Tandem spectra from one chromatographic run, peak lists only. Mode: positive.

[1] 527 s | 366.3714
ProductMz    Relative
97.1005      517
131.0867     448
139.1297     396
161.0063     534
185.8841     276
205.1895     344
251.8863     396
254.2479     293
276.8778     413
282.2809     396
289.1234     448
327.0010     534
331.3316     379
349.3668     672
362.9866     413
366.3667     999

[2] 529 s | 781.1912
ProductMz    Relative
137.1091     74
157.1243     103
166.1290     154
175.1337     74
189.0088     94
191.9072     100
206.1360     71
291.2168     77
300.0534     86
308.2334     117
351.2217     123
356.0612     83
372.0666     97
383.2610     71
391.7594     80
421.1639     88
445.1151     106
451.1917     74
455.1483     83
524.8475     71
576.2451     74
607.7599     71
615.2190     88
641.6794     74
736.2321     160
777.5419     137
779.6368     83
781.1900     999

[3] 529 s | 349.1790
ProductMz    Relative
121.0962     521
195.9032     651
209.0808     716
270.1453     412
281.8459     347
284.1096     434
296.3365     434
308.1077     412
347.1729     999
347.2322     456

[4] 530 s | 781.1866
ProductMz    Relative
99.0799      67
108.0885     61
117.0914     125
167.0537     93
175.1360     107
223.0472     51
225.0415     178
231.8219     63
233.1783     81
261.1381     71
273.1759     65
286.2011     57
291.2084     79
292.2151     59
299.0601     65
309.2006     65
347.1705     55
356.1005     53
371.0919     61
372.1014     55
380.2416     55
389.2672     53
564.0908     53
569.0466     55
591.3837     57
778.5439     81
779.5444     53
781.1918     999

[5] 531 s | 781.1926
ProductMz    Relative
117.0913     226
135.1010     91
145.1032     85
159.1168     106
201.1075     78
223.0645     85
244.1646     109
247.1900     91
284.8098     103
287.0509     81
298.0873     121
299.0762     109
321.0052     81
325.2113     81
356.0444     78
356.0806     85
446.1336     81
459.7841     81
523.3434     115
677.8397     115
723.5075     100
736.9306     81
736.9775     87
738.7408     97
779.0411     85
779.5367     112
779.6040     94
781.1888     999

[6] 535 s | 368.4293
ProductMz    Relative
96.0513      67
132.9808     75
133.1095     75
137.0594     50
183.1381     53
186.9371     58
190.9029     72
216.1861     58
227.1771     75
283.9992     45
320.8271     86
368.4264     999

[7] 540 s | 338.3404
ProductMz    Relative
86.0521      61
86.0947      68
97.0995      112
100.0740     126
111.0808     53
121.1023     51
132.9579     56
139.1100     190
140.0011     70
167.9863     53
169.8560     61
177.0921     51
181.1750     51
183.0747     58
185.1820     66
186.9015     53
212.2072     51
219.2188     80
226.2618     63
242.1439     80
265.2476     53
268.2591     95
303.2941     51
304.2896     53
319.2817     61
321.3049     102
321.3290     85
338.3426     999

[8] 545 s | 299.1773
ProductMz    Relative
111.0804     557
125.0215     581
139.0658     372
141.0691     442
162.9107     674
169.0963     534
223.0263     534
250.9084     418
252.8678     604
253.1793     674
256.9073     488
259.1375     418
283.1762     999
283.2748     442
284.0712     534
297.1183     442
297.2488     465
297.2713     860

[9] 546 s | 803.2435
ProductMz    Relative
98.9191      375
101.0774     666
115.0742     444
117.0920     846
195.8031     999
206.1165     333
229.1539     388
231.1560     888
252.1880     347
255.0916     361
274.1916     361
305.8683     402
307.2003     388
325.9876     486
331.2234     388
355.1938     375
366.1982     375
397.2401     347
452.7245     333
475.3047     458
496.3394     388
514.7094     361
573.9182     361
601.4243     444
731.4930     444
735.6598     444
801.1887     527
801.2871     430

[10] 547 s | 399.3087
ProductMz    Relative
76.0649      310
115.9645     75
118.9602     60
133.9949     110
149.9626     94
209.0744     66
225.1164     81
231.0627     94
233.1194     66
247.9444     94
281.9260     50
367.2084     60
379.3062     72
396.1936     63
397.2858     56
397.3319     56
399.3069     999

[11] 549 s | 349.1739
ProductMz    Relative
129.9880     735
199.1128     882
222.1020     882
246.2368     558
267.1429     970
289.1645     558
313.2085     999
330.2004     529
332.1557     823
333.1920     558
347.1772     529

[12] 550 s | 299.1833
ProductMz    Relative
123.1170     85
133.9752     53
165.0169     59
184.8924     138
242.8390     97
273.1357     85
299.1853     999

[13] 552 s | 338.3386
ProductMz    Relative
83.0845      89
95.0897      100
97.0974      50
100.0750     105
109.1014     75
110.1052     55
111.0784     83
128.1036     77
135.1175     72
139.1107     133
156.1369     61
200.1192     75
209.0776     61
211.0956     55
232.8680     91
240.2298     113
250.9586     66
276.0299     55
284.0170     97
284.2983     75
295.1269     53
295.1823     64
300.2455     55
303.3104     116
304.2967     58
320.2962     75
321.3145     194
338.3423     999

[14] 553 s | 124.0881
ProductMz    Relative
83.0604      40
84.0435      11
102.9605     13
124.0866     999

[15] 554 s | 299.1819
ProductMz    Relative
158.9605     49
193.1184     77
204.1065     80
215.8889     59
222.1583     93
233.9045     56
239.1605     59
253.1764     59
282.2715     80
284.0734     118
297.2184     53
297.2583     56
299.1801     999

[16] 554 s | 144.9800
ProductMz    Relative
114.9576     51
121.9646     999
123.9653     91
131.9294     59
131.9609     282
133.9727     44

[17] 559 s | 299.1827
ProductMz    Relative
121.0783     77
250.1612     86
253.1736     46
279.2372     51
284.0731     91
297.1694     46
297.2304     88
299.1813     999

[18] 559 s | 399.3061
ProductMz    Relative
115.9637     129
116.9698     55
117.9577     155
122.0272     58
131.0802     60
178.9450     60
190.9001     97
193.0854     63
199.0711     45
202.9691     63
203.0496     147
204.9756     63
216.1342     50
223.0952     53
233.1706     66
241.9468     50
305.9861     66
337.8116     60
361.9547     68
379.3235     45
395.6587     50
397.1833     47
397.2043     103
397.3143     50
397.3592     68
399.3086     999

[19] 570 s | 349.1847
ProductMz    Relative
133.0932     52
151.0967     54
237.1047     46
292.1742     44
293.1664     35
303.1435     35
347.1844     50
349.1821     999

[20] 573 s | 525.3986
ProductMz    Relative
123.0260     148
123.0446     131
137.0561     108
185.1160     62
188.9174     108
189.0179     62
189.0789     59
190.9009     999
191.9006     155
192.0700     85
211.1447     69
225.0988     76
226.0763     72
253.0483     62
354.1670     66
354.9636     62
355.0035     62
355.0909     66
356.1786     79
357.1140     59
360.9184     108
383.1588     62
391.0373     59
457.3619     102
502.1751     72
508.0203     66
522.5991     148
525.3947     513

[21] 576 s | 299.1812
ProductMz    Relative
90.9759      65
135.0002     71
185.8844     78
199.0808     87
237.1412     68
253.1796     56
297.1108     102
299.1845     999

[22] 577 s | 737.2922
ProductMz    Relative
101.0964     80
173.0746     90
195.1164     97
231.1278     86
263.1966     97
295.1521     90
301.3690     90
302.2094     121
351.3173     86
365.2612     83
411.0029     93
457.0507     83
457.2722     131
469.3139     90
495.0370     86
506.2633     111
563.3691     83
569.3812     999
570.3790     204
570.4180     149
612.8999     149
676.9526     93
684.1085     83
685.9720     90
691.9633     118
733.8476     135
735.5142     83
735.7538     93

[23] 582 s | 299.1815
ProductMz    Relative
90.9726      36
110.0596     55
129.0524     47
129.9955     94
137.0677     72
167.1448     43
193.0046     77
221.0346     40
247.2510     55
269.0396     34
278.0072     92
284.1612     85
290.3190     40
297.1274     43
299.1843     999

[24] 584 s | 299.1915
ProductMz    Relative
156.9798     691
189.0280     691
207.1044     999
223.1027     884
224.1124     615
228.1578     769
229.0037     730
253.1777     730
283.1656     807

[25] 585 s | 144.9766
ProductMz    Relative
91.9375      35
121.9381     35
121.9657     999
122.9670     30
123.9660     99
131.9606     237
134.9621     44

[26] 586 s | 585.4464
ProductMz    Relative
123.0411     67
134.9941     53
168.0102     108
170.8720     62
179.0394     56
184.8902     56
185.8865     59
190.8933     79
191.9007     62
203.0531     59
244.1239     62
285.1252     56
299.9038     85
301.1270     152
337.1565     91
355.0359     100
367.1846     56
371.1629     56
413.1715     50
418.7743     64
428.1957     53
513.8162     64
529.4116     59
543.0605     64
565.9772     59
571.3901     53
583.3284     56
585.4520     999

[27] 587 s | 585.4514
ProductMz    Relative
112.0139     26
160.9809     19
187.0384     24
190.9001     20
201.1240     25
203.0439     18
233.1138     21
248.8610     46
251.0852     16
290.9435     21
293.9264     17
295.8942     19
320.9918     18
325.3192     19
329.0784     20
409.7426     16
417.7292     20
417.9795     20
476.0201     28
495.9990     27
519.9774     17
520.0066     20
530.3992     17
533.8766     20
559.0206     24
583.2842     17
583.3928     18
585.4488     999

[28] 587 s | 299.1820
ProductMz    Relative
107.0840     71
184.8909     54
238.1157     60
258.9884     71
275.9539     74
283.1348     60
283.1666     142
299.1811     999

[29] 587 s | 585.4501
ProductMz    Relative
80.9488      34
82.9446      13
90.0529      18
162.9085     15
163.9073     15
174.1089     21
191.8948     14
192.0816     16
193.9062     16
222.1214     20
223.2032     19
229.9503     19
239.0912     15
248.8647     15
251.1202     18
253.0515     18
267.1509     15
333.1755     15
346.0141     16
360.9404     18
368.9423     17
416.0030     19
519.4488     16
541.2122     17
546.9886     14
583.4552     14
583.8773     17
585.4484     999

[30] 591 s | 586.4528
ProductMz    Relative
80.9440      192
103.0146     124
123.0400     77
125.0900     81
150.1038     102
156.9406     107
161.0118     73
235.0738     102
255.9274     98
276.8438     94
329.1564     85
330.9805     102
341.1558     90
385.1582     102
415.2090     90
419.1236     111
421.1255     73
421.2335     73
422.2161     115
439.0869     68
450.9839     102
453.0104     128
515.5576     77
529.3818     68
546.9461     90
586.4504     999

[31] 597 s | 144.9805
ProductMz    Relative
121.9650     999
123.9650     26
131.9627     111
144.9806     305

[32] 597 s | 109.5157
ProductMz    Relative
88.0043      735
97.0105      676
106.0164     999

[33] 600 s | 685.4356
ProductMz    Relative
81.0196      14
123.0449     10
182.0553     12
229.0415     14
251.0487     14
360.9733     13
371.1607     13
395.7718     11
403.0089     10
407.3642     10
497.0373     14
497.2818     10
516.9210     15
516.9977     12
522.8683     10
524.3762     12
527.2527     9
531.3736     9
608.3846     9
628.0180     19
681.5007     10
682.0029     11
682.5857     14
682.6737     13
683.4146     25
683.5295     12
685.4388     999

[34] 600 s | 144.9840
ProductMz    Relative
118.9683     24
121.9665     999
131.9601     200
133.9618     29
144.9823     286

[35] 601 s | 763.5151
ProductMz    Relative
101.0717     999
102.0684     85
263.0872     125
278.8170     108
285.0682     85
332.2554     78
352.2319     129
363.9146     88
380.2716     95
397.1849     91
409.2794     78
410.2756     119
416.2753     102
426.0196     78
470.2201     98
487.0219     169
513.3446     91
525.8463     88
563.3813     81
586.9670     119
624.4059     85
626.4423     108
724.5112     105
759.4889     81
760.2238     142
761.4485     85
761.6727     115
761.8127     95

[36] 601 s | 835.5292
ProductMz    Relative
117.0905     61
147.0779     58
173.0779     999
232.9547     115
244.8119     66
286.8582     97
297.1293     78
359.9212     71
493.3147     63
495.2446     51
512.7127     73
518.7045     63
604.4789     51
677.5847     61
737.5081     56
741.0840     71
748.5980     51
750.4838     58
774.6193     73
779.0087     51
784.5327     76
831.9199     90
832.2531     122
832.6617     54
832.7924     61
833.0850     122
833.5610     63
833.8391     112

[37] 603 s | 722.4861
ProductMz    Relative
271.1524     22
307.1031     27
307.9437     27
327.0799     26
439.2088     88
440.2050     49
487.3166     30
495.2720     114
496.2781     44
533.0171     21
551.3239     97
552.3416     30
601.0685     26
607.3901     37
608.4033     42
663.4501     122
664.4508     56
685.0679     31
685.3504     33
685.4344     999
686.4423     345
687.4413     51
719.1387     23

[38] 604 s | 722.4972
ProductMz    Relative
439.2000     49
495.2634     72
551.3333     59
591.7310     23
607.3897     66
663.4501     159
664.4573     66
685.4359     999
686.3933     45
686.4437     271
696.7914     23
719.4116     41
719.4963     25
720.3999     24

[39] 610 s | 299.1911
ProductMz    Relative
128.9454     571
132.9892     749
133.0862     857
135.0092     642
149.9588     785
151.0711     678
172.1193     642
173.1043     892
179.0536     964
184.8812     820
230.0840     678
235.8889     678
252.8773     714
253.1524     999
253.1794     964
283.1687     928
284.0494     820
297.1715     999
297.2440     678

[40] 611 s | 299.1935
ProductMz    Relative
90.9724      593
115.9623     749
133.0833     687
185.0196     687
239.1571     625
284.1729     874
286.0446     625
295.1930     937
297.1334     999
297.1716     625

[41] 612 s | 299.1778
ProductMz    Relative
82.9444      529
90.9737      999
129.9896     941
131.0807     764
132.9868     470
154.0496     646
176.9692     529
184.8936     676
252.0200     470
297.1656     587

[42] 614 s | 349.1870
ProductMz    Relative
122.0307     41
132.9812     22
148.9814     23
180.8457     26
213.0089     38
214.9864     31
249.1100     24
279.0461     33
280.2021     33
281.0945     22
283.0104     26
283.8938     30
293.0410     27
293.1766     23
332.9721     24
346.8493     41
347.1755     166
347.2091     73
349.1870     999

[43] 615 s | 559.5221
ProductMz    Relative
152.0390     66
161.0052     114
173.0856     118
226.9523     62
229.0742     90
236.9276     55
249.1040     97
272.0301     59
295.9738     97
348.9928     69
372.9773     80
380.9701     124
381.1879     73
387.9577     90
407.2139     124
473.0050     69
483.8781     76
502.0005     62
516.9636     73
517.9913     59
521.7743     66
522.9431     62
541.0397     66
544.0048     86
557.3719     55
559.5164     999

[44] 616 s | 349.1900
ProductMz    Relative
151.0780     480
163.1102     384
167.0659     404
193.0864     442
220.2126     365
237.1195     307
259.1323     365
263.1597     423
287.1309     404
306.0233     576
333.2051     730
345.9557     404
347.1780     999
347.2285     384

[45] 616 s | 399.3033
ProductMz    Relative
99.0454      553
101.0695     425
106.9567     893
120.9872     446
133.9637     446
137.0542     383
158.9624     574
173.0815     404
177.0861     574
184.9788     404
229.9672     723
295.9159     340
298.1151     531
311.9494     404
312.9478     404
313.1717     340
324.2891     383
329.2479     383
331.9560     361
334.2036     404
343.1455     383
368.9858     659
378.0072     999
380.9914     659
384.3561     467
397.1875     914
397.2279     808
397.3456     701

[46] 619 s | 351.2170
ProductMz    Relative
174.9763     84
185.8819     53
195.0940     76
202.1509     81
207.0851     48
210.9292     84
237.1086     53
282.0498     67
305.0954     51
309.1006     59
344.7241     59
349.1844     999
349.2489     123
351.2162     351

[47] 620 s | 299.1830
ProductMz    Relative
106.0863     50
129.9884     85
133.0824     40
212.0168     40
218.1651     34
239.1355     46
256.1385     44
297.1446     77
297.1715     36
297.2274     61
299.1833     999

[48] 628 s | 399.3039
ProductMz    Relative
112.9534     92
126.9543     69
131.0737     92
143.0117     80
161.0218     106
229.9233     63
232.9987     46
243.9471     86
245.9396     80
247.9285     54
252.9659     57
270.1375     52
296.9817     57
309.1377     52
318.9409     49
320.0708     46
332.1469     49
336.9941     109
375.9599     60
377.9924     77
393.9670     66
395.9741     77
396.4751     63
397.2525     72
397.3099     126
399.3062     999

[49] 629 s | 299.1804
ProductMz    Relative
102.9703     500
122.0916     936
131.0583     593
189.0144     811
237.0037     593
242.1042     718
253.1670     655
254.1728     718
256.0053     562
275.0576     936
297.1683     999
297.2336     999

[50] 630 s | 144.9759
ProductMz    Relative
100.0757     42
103.9575     42
116.9707     26
118.9683     23
121.9650     999
122.9633     45
131.9613     187
132.9685     58
144.9787     221

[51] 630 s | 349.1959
ProductMz    Relative
109.0601     466
191.0611     466
202.0577     466
212.9996     533
262.1336     377
281.1703     466
283.1221     533
289.0275     399
347.1639     999
347.2987     533

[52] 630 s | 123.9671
ProductMz    Relative
83.0568      999
84.0565      363
123.9632     500

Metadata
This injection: a blank or control run
